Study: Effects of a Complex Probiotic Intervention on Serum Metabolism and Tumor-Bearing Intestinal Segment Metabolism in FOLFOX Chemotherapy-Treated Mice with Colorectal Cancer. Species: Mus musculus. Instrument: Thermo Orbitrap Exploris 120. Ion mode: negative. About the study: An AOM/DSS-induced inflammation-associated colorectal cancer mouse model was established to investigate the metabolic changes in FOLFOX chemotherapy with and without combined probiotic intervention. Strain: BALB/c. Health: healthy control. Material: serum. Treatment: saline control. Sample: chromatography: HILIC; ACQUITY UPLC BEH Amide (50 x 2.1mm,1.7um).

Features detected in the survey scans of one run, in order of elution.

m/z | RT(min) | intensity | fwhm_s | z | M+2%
238.064 | 1.07 | 1.2e5 | 13 | - | -
863.624 | 1.07 | 1.1e5 | 7 | - | -
251.058 | 1.07 | 9.2e4 | 3 | - | -
112.999 | 1.07 | 8.7e4 | 7 | - | -
172.990 | 1.07 | 7.5e4 | 11 | - | -
253.018 | 1.07 | 7.3e4 | 4 | - | -
179.037 | 1.07 | 7.2e4 | 3 | - | -
327.092 | 1.08 | 5.3e5 | 5 | - | -
405.284 | 1.08 | 3.6e5 | 5 | 1 | -
212.040 | 1.08 | 2.7e5 | 6 | - | -
865.639 | 1.08 | 2.3e5 | 8 | 1 | -
433.315 | 1.08 | 2.1e5 | 5 | - | -
431.299 | 1.08 | 1.8e5 | 5 | - | -
429.284 | 1.08 | 1.3e5 | 5 | - | -
253.070 | 1.08 | 1.1e5 | 5 | - | -
167.034 | 1.08 | 9.8e4 | 5 | - | -
203.128 | 1.08 | 9.4e4 | 11 | - | -
162.055 | 1.08 | 8.6e4 | 11 | - | -
361.234 | 1.08 | 8.0e4 | 7 | - | -
116.035 | 1.08 | 7.5e4 | 4 | - | -
527.320 | 1.09 | 1.2e6 | 5 | 1 | -
299.097 | 1.09 | 1.1e6 | 4 | 1 | -
163.060 | 1.09 | 2.8e5 | 5 | - | -
541.336 | 1.09 | 2.4e5 | 4 | - | -
867.654 | 1.09 | 1.9e5 | 6 | - | -
72.017 | 1.09 | 1.2e5 | 5 | - | -
435.226 | 1.09 | 1.1e5 | 5 | - | -
195.050 | 1.09 | 1.1e5 | 9 | - | -
791.470 | 1.09 | 8.8e4 | 11 | - | -
116.928 | 1.10 | 9.6e5 | 15 | - | -
325.064 | 1.10 | 5.6e5 | 3 | - | -
331.077 | 1.10 | 4.1e5 | 3 | - | -
116.972 | 1.10 | 4.1e5 | 5 | - | -
134.047 | 1.10 | 2.3e5 | 7 | - | -
341.037 | 1.10 | 1.7e5 | 3 | - | -
132.946 | 1.10 | 1.5e5 | 5 | - | -
118.969 | 1.10 | 1.4e5 | 4 | - | -
621.336 | 1.10 | 1.3e5 | 3 | - | -
177.022 | 1.10 | 1.3e5 | 11 | - | -
254.989 | 1.10 | 1.2e5 | 3 | - | -
359.187 | 1.10 | 9.7e4 | 11 | - | -
262.024 | 1.10 | 8.0e4 | 4 | - | -
748.524 | 1.10 | 6.9e4 | 13 | - | -
122.024 | 1.10 | 5.6e4 | 4 | - | -
124.991 | 1.12 | 1.8e6 | 3 | - | -
303.082 | 1.12 | 8.7e5 | 3 | - | -
111.019 | 1.12 | 6.4e5 | 3 | - | -
452.276 | 1.12 | 4.3e5 | 8 | 1 | -
424.196 | 1.12 | 3.6e5 | 7 | - | -
487.130 | 1.12 | 3.1e5 | 3 | - | -
301.019 | 1.12 | 2.9e5 | 3 | - | -
198.016 | 1.12 | 2.2e5 | 9 | - | -
223.081 | 1.12 | 1.7e5 | 5 | - | -
192.957 | 1.12 | 1.7e5 | 4 | - | -
339.252 | 1.12 | 1.6e5 | 10 | - | -
898.539 | 1.12 | 1.5e5 | 12 | - | -
154.036 | 1.12 | 1.5e5 | 14 | - | -
218.025 | 1.12 | 9.0e4 | 3 | - | -
200.013 | 1.12 | 7.7e4 | 4 | - | -
361.200 | 1.13 | 1.8e6 | 7 | 1 | -
119.946 | 1.13 | 9.7e5 | 5 | - | -
183.006 | 1.13 | 5.6e5 | 9 | - | -
200.055 | 1.13 | 5.2e5 | 4 | - | -
369.227 | 1.13 | 5.0e5 | 10 | 1 | -
236.092 | 1.13 | 4.1e5 | 7 | - | -
605.269 | 1.13 | 4.0e5 | 3 | 1 | -
121.943 | 1.13 | 3.7e5 | 5 | - | -
226.011 | 1.13 | 3.3e5 | 11 | - | -
135.920 | 1.13 | 3.2e5 | 5 | - | -
878.516 | 1.13 | 2.0e5 | 4 | 1 | 61
300.747 | 1.13 | 1.8e5 | 3 | - | -
237.123 | 1.13 | 1.7e5 | 15 | - | -
367.043 | 1.13 | 1.7e5 | 3 | - | -
341.268 | 1.13 | 1.5e5 | 11 | - | -
137.917 | 1.13 | 1.4e5 | 3 | - | -
186.112 | 1.13 | 1.4e5 | 7 | - | -
171.888 | 1.13 | 1.2e5 | 4 | - | -
329.151 | 1.13 | 1.2e5 | 11 | - | -
870.551 | 1.13 | 1.1e5 | 7 | - | -
213.003 | 1.13 | 1.0e5 | 7 | - | -
277.058 | 1.13 | 1.0e5 | 4 | - | -
171.040 | 1.13 | 9.8e4 | 5 | - | -
286.770 | 1.13 | 9.5e4 | 3 | - | -
261.054 | 1.13 | 9.4e4 | 3 | - | -
82.954 | 1.13 | 8.9e4 | 9 | - | -
210.016 | 1.13 | 8.7e4 | 5 | - | -
160.024 | 1.13 | 8.7e4 | 13 | - | -
201.016 | 1.13 | 8.5e4 | 4 | - | -
127.897 | 1.13 | 7.9e4 | 5 | - | -
465.356 | 1.13 | 7.8e4 | 7 | - | -
152.034 | 1.13 | 7.3e4 | 4 | - | -
276.126 | 1.13 | 7.3e4 | 3 | - | -
212.998 | 1.13 | 6.4e4 | 3 | - | -
820.559 | 1.14 | 1.5e6 | 5 | 1 | 46
134.894 | 1.14 | 1.4e6 | 10 | - | -
199.037 | 1.14 | 9.4e5 | 6 | - | -
222.025 | 1.14 | 5.5e5 | 5 | - | -
123.901 | 1.14 | 5.3e5 | 7 | - | -
227.043 | 1.14 | 4.1e5 | 11 | - | -
216.016 | 1.14 | 3.8e5 | 8 | - | -
132.867 | 1.14 | 3.7e5 | 32 | - | -
818.538 | 1.14 | 3.5e5 | 7 | - | -
201.034 | 1.14 | 3.3e5 | 5 | - | -
397.177 | 1.14 | 3.0e5 | 6 | - | -
405.203 | 1.14 | 2.9e5 | 11 | - | -
212.032 | 1.14 | 2.9e5 | 9 | - | -
110.024 | 1.14 | 2.6e5 | 3 | - | -
226.995 | 1.14 | 2.5e5 | 11 | - | -
215.020 | 1.14 | 2.5e5 | 9 | - | -
369.059 | 1.14 | 2.5e5 | 3 | - | -
846.563 | 1.14 | 2.4e5 | 5 | - | -
229.011 | 1.14 | 2.4e5 | 13 | - | -
125.899 | 1.14 | 2.4e5 | 10 | - | -
150.886 | 1.14 | 2.2e5 | 4 | - | -
850.484 | 1.14 | 2.1e5 | 4 | 1 | 83
209.948 | 1.14 | 2.1e5 | 5 | - | -
152.883 | 1.14 | 2.1e5 | 4 | - | -
168.857 | 1.14 | 2.0e5 | 4 | - | -
284.773 | 1.14 | 1.9e5 | 3 | - | -
166.860 | 1.14 | 1.7e5 | 3 | - | -
233.024 | 1.14 | 1.7e5 | 11 | - | -
182.834 | 1.14 | 1.6e5 | 3 | - | -
226.815 | 1.14 | 1.5e5 | 3 | - | -
302.744 | 1.14 | 1.5e5 | 3 | - | -
213.029 | 1.14 | 1.5e5 | 9 | - | -
894.491 | 1.14 | 1.5e5 | 4 | - | -
866.460 | 1.14 | 1.4e5 | 4 | - | -
281.014 | 1.14 | 1.4e5 | 7 | - | -
211.000 | 1.14 | 1.4e5 | 33 | - | -
868.556 | 1.14 | 1.3e5 | 3 | - | -
316.721 | 1.14 | 1.3e5 | 3 | - | -
213.027 | 1.14 | 1.2e5 | 6 | - | -
768.527 | 1.14 | 1.2e5 | 5 | - | -
868.461 | 1.14 | 1.2e5 | 4 | - | -
337.118 | 1.14 | 1.0e5 | 11 | - | -
228.992 | 1.14 | 1.0e5 | 4 | - | -
208.985 | 1.14 | 9.6e4 | 5 | - | -
833.627 | 1.14 | 9.2e4 | 3 | - | -
136.862 | 1.14 | 9.1e4 | 5 | - | -
248.972 | 1.14 | 8.4e4 | 5 | - | -
182.003 | 1.14 | 8.0e4 | 4 | - | -
187.007 | 1.14 | 7.2e4 | 3 | - | -
173.003 | 1.14 | 5.9e4 | 3 | - | -
320.064 | 1.15 | 1.5e6 | 5 | 1 | 30
816.528 | 1.15 | 6.0e5 | 7 | 1 | -
231.027 | 1.15 | 5.3e5 | 11 | - | -
96.922 | 1.15 | 5.1e5 | 5 | - | -
427.260 | 1.15 | 5.0e5 | 4 | 1 | 25
136.891 | 1.15 | 3.6e5 | 10 | - | -
840.527 | 1.15 | 3.5e5 | 5 | 1 | 39
112.895 | 1.15 | 3.0e5 | 7 | - | -
144.869 | 1.15 | 2.4e5 | 8 | - | -
146.866 | 1.15 | 2.3e5 | 8 | - | -
164.839 | 1.15 | 1.6e5 | 10 | - | -
229.040 | 1.15 | 1.5e5 | 9 | - | -
135.894 | 1.15 | 1.4e5 | 11 | - | -
508.339 | 1.15 | 1.1e5 | 11 | - | -
552.308 | 1.15 | 1.0e5 | 10 | - | -
851.656 | 1.15 | 9.7e4 | 3 | - | -
407.200 | 1.15 | 9.6e4 | 3 | - | -
214.029 | 1.15 | 7.8e4 | 5 | - | -
391.068 | 1.15 | 7.6e4 | 3 | - | -
739.535 | 1.15 | 7.2e4 | 3 | - | -
806.544 | 1.15 | 6.2e4 | 4 | - | -
307.082 | 1.16 | 6.0e5 | 3 | - | -
257.077 | 1.16 | 3.2e5 | 6 | - | -
335.077 | 1.16 | 2.8e5 | 4 | - | -
182.929 | 1.16 | 1.3e5 | 5 | - | -
371.102 | 1.16 | 9.9e4 | 4 | - | -
347.198 | 1.16 | 7.1e4 | 3 | - | -
148.863 | 1.16 | 7.0e4 | 3 | - | -
253.018 | 1.17 | 4.3e5 | 4 | - | -
97.965 | 1.17 | 1.5e5 | 7 | - | -
842.983 | 1.19 | 6.6e4 | 3 | - | -
1053.674 | 1.20 | 1.5e5 | 31 | - | -
846.016 | 1.20 | 9.1e4 | 4 | - | -
839.334 | 1.22 | 4.9e5 | 32 | - | -
308.072 | 1.22 | 4.3e5 | 5 | - | -
498.323 | 1.22 | 2.5e5 | 13 | - | -
785.665 | 1.22 | 2.1e5 | 31 | 3 | -
834.675 | 1.22 | 1.9e5 | 32 | - | -
659.329 | 1.22 | 1.8e5 | 31 | - | -
841.997 | 1.22 | 1.5e5 | 30 | - | -
819.669 | 1.22 | 1.2e5 | 21 | - | -
1047.352 | 1.22 | 1.2e5 | 23 | - | -
383.483 | 1.22 | 1.0e5 | 7 | - | -
193.038 | 1.22 | 1.0e5 | 13 | - | -
461.988 | 1.22 | 9.8e4 | 11 | - | -
821.000 | 1.22 | 9.5e4 | 9 | - | -
501.652 | 1.22 | 9.5e4 | 5 | - | -
847.346 | 1.22 | 9.4e4 | 5 | - | -
445.984 | 1.22 | 8.9e4 | 8 | - | -
489.489 | 1.22 | 8.8e4 | 5 | - | -
142.972 | 1.23 | 8.6e5 | 32 | - | -
836.672 | 1.23 | 5.9e5 | 31 | 1 | 100
839.999 | 1.23 | 5.4e5 | 31 | - | -
980.675 | 1.23 | 4.9e5 | 31 | 1 | 58
694.664 | 1.23 | 4.1e5 | 32 | 1 | 104
245.077 | 1.23 | 3.7e5 | 5 | - | -
148.028 | 1.23 | 3.3e5 | 6 | - | -
802.668 | 1.23 | 3.0e5 | 18 | - | -
499.654 | 1.23 | 2.6e5 | 27 | - | -
800.670 | 1.23 | 2.3e5 | 13 | - | -
871.341 | 1.23 | 2.2e5 | 31 | - | -
329.481 | 1.23 | 2.0e5 | 31 | - | -
943.343 | 1.23 | 2.0e5 | 30 | - | -
516.656 | 1.23 | 1.9e5 | 30 | - | -
766.001 | 1.23 | 1.8e5 | 29 | - | -
409.984 | 1.23 | 1.6e5 | 11 | - | -
356.981 | 1.23 | 1.6e5 | 30 | - | -
328.483 | 1.23 | 1.6e5 | 31 | - | -
604.995 | 1.23 | 1.5e5 | 16 | - | -
551.326 | 1.23 | 1.5e5 | 29 | - | -
820.335 | 1.23 | 1.4e5 | 22 | - | -
948.247 | 1.23 | 1.2e5 | 15 | - | -
208.934 | 1.23 | 1.1e5 | 9 | - | -
460.991 | 1.23 | 1.0e5 | 8 | - | -
846.681 | 1.23 | 9.8e4 | 7 | - | -
198.953 | 1.23 | 9.5e4 | 6 | - | -
949.747 | 1.23 | 9.2e4 | 7 | - | -
490.487 | 1.23 | 9.1e4 | 3 | - | -
657.332 | 1.23 | 8.3e4 | 7 | - | -
140.975 | 1.24 | 8.0e5 | 33 | - | -
836.005 | 1.24 | 6.7e5 | 32 | - | -
695.996 | 1.24 | 3.8e5 | 31 | - | -
1017.341 | 1.24 | 3.8e5 | 31 | - | -
872.675 | 1.24 | 3.5e5 | 32 | - | -
497.657 | 1.24 | 2.4e5 | 13 | - | -
355.983 | 1.24 | 1.5e5 | 31 | - | -
676.331 | 1.24 | 1.5e5 | 29 | - | -
326.087 | 1.24 | 1.4e5 | 5 | - | -
1063.763 | 1.24 | 1.4e5 | 7 | - | -
730.665 | 1.24 | 1.4e5 | 29 | - | -
1013.010 | 1.24 | 1.4e5 | 16 | - | -
586.661 | 1.24 | 1.2e5 | 5 | - | -
150.025 | 1.24 | 1.2e5 | 3 | - | -
839.660 | 1.24 | 1.2e5 | 25 | - | -
837.259 | 1.24 | 1.2e5 | 6 | - | -
622.663 | 1.24 | 1.1e5 | 11 | - | -
1157.019 | 1.24 | 1.1e5 | 5 | - | -
840.326 | 1.24 | 1.1e5 | 9 | - | -
948.997 | 1.24 | 1.0e5 | 13 | - | -
331.478 | 1.24 | 9.4e4 | 9 | - | -
1056.993 | 1.24 | 9.3e4 | 6 | - | -
942.261 | 1.24 | 9.2e4 | 7 | - | -
408.985 | 1.24 | 8.6e4 | 9 | - | -
837.337 | 1.25 | 6.6e5 | 32 | - | -
195.975 | 1.25 | 5.9e5 | 33 | - | -
695.330 | 1.25 | 5.1e5 | 31 | - | -
193.978 | 1.25 | 4.6e5 | 33 | - | -
693.998 | 1.25 | 3.8e5 | 32 | - | -
835.340 | 1.25 | 3.2e5 | 32 | - | -
978.012 | 1.25 | 3.0e5 | 31 | - | -
498.989 | 1.25 | 3.0e5 | 24 | - | -
784.334 | 1.25 | 3.0e5 | 21 | - | -
697.327 | 1.25 | 2.7e5 | 20 | - | -
515.991 | 1.25 | 2.5e5 | 16 | - | -
462.987 | 1.25 | 2.3e5 | 16 | - | -
801.336 | 1.25 | 2.3e5 | 31 | - | -
659.995 | 1.25 | 2.1e5 | 11 | - | -
692.667 | 1.25 | 2.1e5 | 22 | - | -
551.992 | 1.25 | 1.9e5 | 23 | - | -
640.996 | 1.25 | 1.9e5 | 13 | - | -
677.662 | 1.25 | 1.9e5 | 5 | - | -
496.992 | 1.25 | 1.8e5 | 23 | - | -
658.663 | 1.25 | 1.8e5 | 26 | - | -
517.988 | 1.25 | 1.7e5 | 20 | - | -
330.480 | 1.25 | 1.7e5 | 31 | - | -
553.323 | 1.25 | 1.7e5 | 27 | - | -
517.322 | 1.25 | 1.7e5 | 27 | - | -
876.001 | 1.25 | 1.6e5 | 29 | - | -
354.984 | 1.25 | 1.6e5 | 21 | - | -
678.329 | 1.25 | 1.5e5 | 7 | - | -
552.657 | 1.25 | 1.5e5 | 31 | - | -
246.980 | 1.25 | 1.5e5 | 56 | - | -
660.660 | 1.25 | 1.4e5 | 31 | - | -
464.985 | 1.25 | 1.3e5 | 16 | - | -
587.993 | 1.25 | 1.3e5 | 19 | - | -
553.988 | 1.25 | 1.3e5 | 15 | - | -
427.652 | 1.25 | 1.3e5 | 7 | - | -
303.978 | 1.25 | 1.3e5 | 21 | - | -
678.994 | 1.25 | 1.3e5 | 13 | - | -
692.002 | 1.25 | 1.1e5 | 11 | - | -
767.997 | 1.25 | 1.1e5 | 16 | - | -
1049.681 | 1.25 | 1.1e5 | 11 | - | -
639.664 | 1.25 | 1.0e5 | 15 | - | -
357.980 | 1.25 | 9.8e4 | 12 | - | -
428.318 | 1.25 | 9.3e4 | 4 | - | -
550.660 | 1.25 | 8.9e4 | 8 | - | -
436.485 | 1.25 | 8.8e4 | 7 | - | -
625.325 | 1.25 | 8.2e4 | 8 | - | -
873.338 | 1.26 | 3.3e5 | 31 | 1 | -
693.333 | 1.26 | 3.1e5 | 32 | - | -
1048.017 | 1.26 | 2.1e5 | 30 | - | -
134.864 | 1.26 | 2.0e5 | 48 | - | -
892.004 | 1.26 | 1.9e5 | 30 | - | -
929.004 | 1.26 | 1.8e5 | 11 | - | -
301.981 | 1.26 | 1.6e5 | 27 | - | -
766.665 | 1.26 | 1.5e5 | 31 | - | -
676.996 | 1.26 | 1.5e5 | 20 | - | -
640.330 | 1.26 | 1.5e5 | 18 | - | -
841.331 | 1.26 | 1.5e5 | 31 | - | -
248.978 | 1.26 | 1.4e5 | 19 | - | -
1024.019 | 1.26 | 1.3e5 | 12 | - | -
657.997 | 1.26 | 1.3e5 | 31 | - | -
606.992 | 1.26 | 1.3e5 | 15 | - | -
661.326 | 1.26 | 1.2e5 | 7 | - | -
588.659 | 1.26 | 1.2e5 | 19 | - | -
870.010 | 1.26 | 1.1e5 | 6 | - | -
781.006 | 1.26 | 1.1e5 | 16 | - | -
873.667 | 1.26 | 1.0e5 | 13 | - | -
643.659 | 1.26 | 9.8e4 | 10 | - | -
407.987 | 1.26 | 9.7e4 | 14 | - | -
908.006 | 1.26 | 9.2e4 | 6 | - | -
1078.263 | 1.26 | 8.8e4 | 5 | - | -
948.744 | 1.26 | 8.8e4 | 5 | - | -
875.000 | 1.26 | 7.9e4 | 10 | - | -
783.669 | 1.27 | 2.6e5 | 31 | - | -
515.325 | 1.27 | 1.2e5 | 15 | - | -
1019.005 | 1.27 | 1.2e5 | 29 | - | -
624.660 | 1.27 | 1.0e5 | 7 | - | -
729.334 | 1.27 | 8.5e4 | 7 | - | -
872.006 | 1.28 | 2.7e5 | 31 | - | -
782.337 | 1.28 | 2.4e5 | 12 | - | -
731.997 | 1.28 | 2.4e5 | 31 | - | -
500.986 | 1.28 | 1.4e5 | 18 | - | -
463.986 | 1.28 | 1.3e5 | 7 | - | -
589.324 | 1.28 | 1.2e5 | 11 | - | -
836.337 | 1.28 | 1.2e5 | 25 | - | -
157.027 | 1.28 | 1.1e5 | 5 | - | -
839.253 | 1.28 | 1.1e5 | 9 | - | -
728.501 | 1.28 | 1.0e5 | 5 | - | -
836.749 | 1.28 | 9.9e4 | 10 | - | -
293.053 | 1.29 | 1.6e5 | 5 | - | -
514.282 | 1.29 | 1.6e5 | 13 | - | -
500.321 | 1.29 | 1.6e5 | 20 | - | -
803.999 | 1.29 | 1.5e5 | 30 | - | -
292.069 | 1.29 | 1.4e5 | 6 | - | -
1025.011 | 1.29 | 1.0e5 | 9 | - | -
136.862 | 1.29 | 8.3e4 | 5 | - | -
1172.016 | 1.29 | 8.0e4 | 9 | - | -
605.660 | 1.30 | 1.6e5 | 30 | - | -
1132.512 | 1.30 | 8.5e4 | 7 | - | -
623.328 | 1.32 | 1.3e5 | 30 | - | -
411.981 | 1.32 | 7.5e4 | 5 | - | -
1012.012 | 1.33 | 1.8e5 | 29 | - | -
323.088 | 1.33 | 1.3e5 | 4 | - | -
781.671 | 1.33 | 1.2e5 | 29 | - | -
621.997 | 1.33 | 1.1e5 | 10 | - | -
1107.510 | 1.33 | 1.1e5 | 27 | 2 | -
906.005 | 1.33 | 9.3e4 | 4 | - | -
1030.348 | 1.33 | 8.8e4 | 12 | - | -
674.999 | 1.33 | 7.6e4 | 3 | - | -
783.003 | 1.34 | 3.6e5 | 30 | - | -
978.678 | 1.34 | 3.5e5 | 32 | - | -
890.007 | 1.34 | 1.3e5 | 22 | - | -
1020.005 | 1.34 | 1.3e5 | 29 | - | -
818.339 | 1.34 | 1.1e5 | 21 | - | -
1132.015 | 1.34 | 1.0e5 | 5 | 1 | -
604.329 | 1.34 | 9.3e4 | 8 | - | -
943.010 | 1.35 | 5.3e5 | 31 | - | -
1014.679 | 1.35 | 3.6e5 | 31 | 1 | -
1049.348 | 1.35 | 3.4e5 | 31 | - | -
1033.678 | 1.35 | 3.3e5 | 31 | - | -
931.257 | 1.35 | 2.9e5 | 25 | - | -
1031.681 | 1.35 | 2.2e5 | 31 | - | -
942.677 | 1.35 | 1.6e5 | 29 | - | -
928.338 | 1.35 | 1.6e5 | 31 | - | -
1184.019 | 1.35 | 1.2e5 | 7 | - | -
1009.264 | 1.35 | 1.1e5 | 13 | - | -
1090.266 | 1.35 | 1.0e5 | 3 | - | -
1156.521 | 1.35 | 1.0e5 | 5 | - | -
978.344 | 1.35 | 9.7e4 | 12 | - | -
121.943 | 1.35 | 7.9e4 | 10 | - | -
1050.680 | 1.36 | 4.9e5 | 31 | - | -
1080.011 | 1.36 | 2.4e5 | 21 | - | -
1010.760 | 1.36 | 2.1e5 | 29 | - | -
926.341 | 1.36 | 2.1e5 | 31 | - | -
1076.016 | 1.36 | 1.5e5 | 25 | - | -
837.257 | 1.36 | 1.2e5 | 6 | - | -
1017.674 | 1.36 | 1.2e5 | 29 | - | -
125.994 | 1.36 | 1.1e5 | 16 | - | -
1026.012 | 1.36 | 1.1e5 | 9 | - | -
460.990 | 1.36 | 7.9e4 | 14 | - | -
201.066 | 1.36 | 7.2e4 | 3 | - | -
1159.514 | 1.37 | 1.6e5 | 25 | - | -
1169.770 | 1.37 | 8.9e4 | 10 | - | -
1036.005 | 1.37 | 8.2e4 | 9 | - | -
902.259 | 1.37 | 6.7e4 | 7 | - | -
1102.518 | 1.38 | 9.5e4 | 6 | - | -
1037.007 | 1.39 | 1.5e5 | 29 | - | -
1171.517 | 1.39 | 1.1e5 | 9 | - | -
1034.010 | 1.39 | 1.0e5 | 16 | - | -
339.209 | 1.39 | 8.7e4 | 7 | - | -
1035.341 | 1.39 | 8.5e4 | 7 | - | -
819.003 | 1.40 | 1.3e5 | 13 | - | -
982.337 | 1.40 | 1.1e5 | 17 | - | -
1094.013 | 1.40 | 9.2e4 | 7 | - | -
942.011 | 1.41 | 3.8e5 | 30 | - | -
1035.010 | 1.41 | 2.6e5 | 31 | - | -
